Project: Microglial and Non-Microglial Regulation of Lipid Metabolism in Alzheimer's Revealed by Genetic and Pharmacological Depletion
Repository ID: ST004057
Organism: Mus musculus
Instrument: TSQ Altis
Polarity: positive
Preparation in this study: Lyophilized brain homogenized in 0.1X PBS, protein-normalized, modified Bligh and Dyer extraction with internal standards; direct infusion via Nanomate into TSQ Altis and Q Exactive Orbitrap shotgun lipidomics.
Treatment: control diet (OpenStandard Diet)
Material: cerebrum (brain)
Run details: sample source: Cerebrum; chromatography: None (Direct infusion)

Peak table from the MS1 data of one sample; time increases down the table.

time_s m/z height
35 531.3 5.3e4
35 589.4 4.4e4
35 556.4 4.4e4
35 903.5 4.2e4
35 913.5 4.1e4
35 541.9 4.0e4
35 586.9 3.9e4
35 594.1 3.2e4
35 887.6 2.9e4
35 905.3 2.6e4
35 939.2 2.1e4
35 991.0 2.0e4
36 917.8 8.5e4
36 803.5 6.6e4
36 711.4 5.4e4
36 911.4 4.7e4
36 521.0 4.6e4
36 581.3 4.6e4
36 709.2 3.5e4
36 534.5 3.5e4
36 663.7 2.7e4
36 881.3 2.6e4
37 844.6 5.9e4
37 584.8 4.0e4
37 934.6 3.7e4
37 878.6 3.5e4
37 897.8 3.3e4
37 640.2 3.3e4
37 528.6 2.8e4
37 671.4 2.7e4
37 961.5 2.5e4
37 874.6 2.4e4
37 638.0 2.4e4
37 936.3 2.2e4
37 967.7 1.6e4
38 769.7 1.3e5
38 573.2 6.2e4
38 711.1 4.6e4
38 912.8 3.6e4
38 869.6 3.5e4
38 561.5 3.5e4
38 593.8 3.3e4
38 519.9 3.2e4
38 642.8 3.2e4
38 540.0 3.0e4
38 640.6 2.9e4
38 885.4 2.9e4
38 991.9 2.5e4
38 607.0 2.4e4
38 667.7 2.3e4
38 931.8 2.3e4
38 867.5 2.2e4
38 889.0 2.0e4
38 930.0 2.0e4
38 986.4 2.0e4
38 970.6 1.9e4
38 952.9 1.8e4
38 993.8 1.8e4
38 909.4 1.7e4
39 599.5 5.9e4
39 836.8 5.6e4
39 659.2 3.8e4
39 645.9 3.5e4
39 628.0 3.3e4
39 623.9 3.3e4
39 890.2 3.0e4
39 634.3 2.7e4
39 878.3 2.6e4
39 902.5 2.4e4
39 963.5 2.4e4
39 630.7 2.3e4
39 955.4 2.2e4
39 936.8 2.1e4
39 861.0 2.0e4
39 908.8 1.7e4
39 979.9 1.6e4
40 778.5 1.0e5
40 747.4 4.6e4
40 715.1 4.5e4
40 577.8 3.9e4
40 620.9 3.5e4
40 512.5 3.0e4
40 884.8 3.0e4
40 655.1 2.6e4
40 974.8 2.6e4
40 901.2 2.6e4
40 935.3 1.7e4
40 928.8 1.7e4
40 994.1 1.1e4
41 751.7 6.0e4
41 513.2 4.2e4
41 860.5 4.0e4
41 625.3 3.3e4
41 535.5 3.2e4
41 699.2 2.8e4
41 882.2 2.7e4
41 664.9 2.4e4
41 905.8 1.5e4
42 567.3 3.4e4
42 644.4 3.3e4
42 593.1 3.0e4
42 912.5 2.2e4
42 930.5 1.8e4
42 964.8 1.5e4
42 954.1 1.4e4
42 959.5 1.4e4
42 951.8 1.3e4
43 656.9 4.6e4
43 691.0 3.9e4
43 555.9 3.6e4
43 862.6 3.0e4
43 868.3 2.8e4
43 569.2 2.8e4
43 859.4 2.3e4
43 949.7 2.2e4
43 903.0 2.1e4
43 980.8 2.0e4
43 995.0 1.7e4
43 953.3 1.3e4
44 673.6 4.1e4
44 593.4 3.4e4
44 634.7 2.9e4
44 896.8 2.8e4
44 642.4 2.6e4
44 571.9 2.2e4
44 500.8 2.1e4
44 864.2 2.0e4
44 991.5 1.1e4
45 756.6 6.4e4
45 601.2 4.9e4
45 749.5 4.7e4
45 725.2 4.0e4
45 672.4 3.8e4
45 582.7 3.7e4
45 850.2 3.6e4
45 668.9 3.2e4
45 865.9 2.6e4
45 982.4 2.1e4
45 522.9 2.1e4
45 938.0 1.5e4
46 726.8 4.1e4
46 661.2 3.6e4
46 602.1 3.2e4
46 581.5 3.1e4
46 626.1 3.0e4
46 512.0 2.3e4
46 542.5 2.2e4
46 586.9 1.7e4
47 549.8 3.8e4
47 865.2 2.9e4
47 634.0 2.6e4
47 987.8 1.8e4
47 950.5 1.5e4
47 875.9 1.3e4
47 916.7 1.3e4
48 615.8 5.3e4
48 575.4 4.4e4
48 531.7 3.1e4
48 868.8 2.9e4
48 667.3 2.8e4
48 528.1 2.2e4
48 921.5 1.9e4
48 637.6 1.7e4
48 976.5 1.7e4
48 941.3 1.6e4
49 645.8 3.4e4
49 728.1 2.4e4
49 620.6 2.2e4
49 563.0 2.0e4
49 875.2 1.8e4
49 981.4 1.2e4
50 639.7 3.0e4
50 518.4 3.0e4
50 918.6 2.4e4
50 565.9 1.6e4
50 566.7 1.3e4
50 960.3 1.0e4
51 830.2 4.0e4
51 573.8 3.6e4
51 705.9 3.0e4
51 583.0 3.0e4
51 892.4 2.7e4
51 561.2 2.5e4
51 543.0 2.4e4
51 860.7 2.3e4
51 532.7 2.2e4
51 580.3 2.0e4
51 520.5 1.8e4
51 578.1 1.4e4
51 952.3 1.4e4
51 922.0 1.3e4
51 953.0 6.7e3
52 597.4 3.8e4
52 893.5 3.0e4
52 508.1 3.0e4
52 997.9 2.3e4
52 651.9 2.2e4
52 636.1 2.1e4
52 579.7 1.9e4
52 544.6 1.8e4
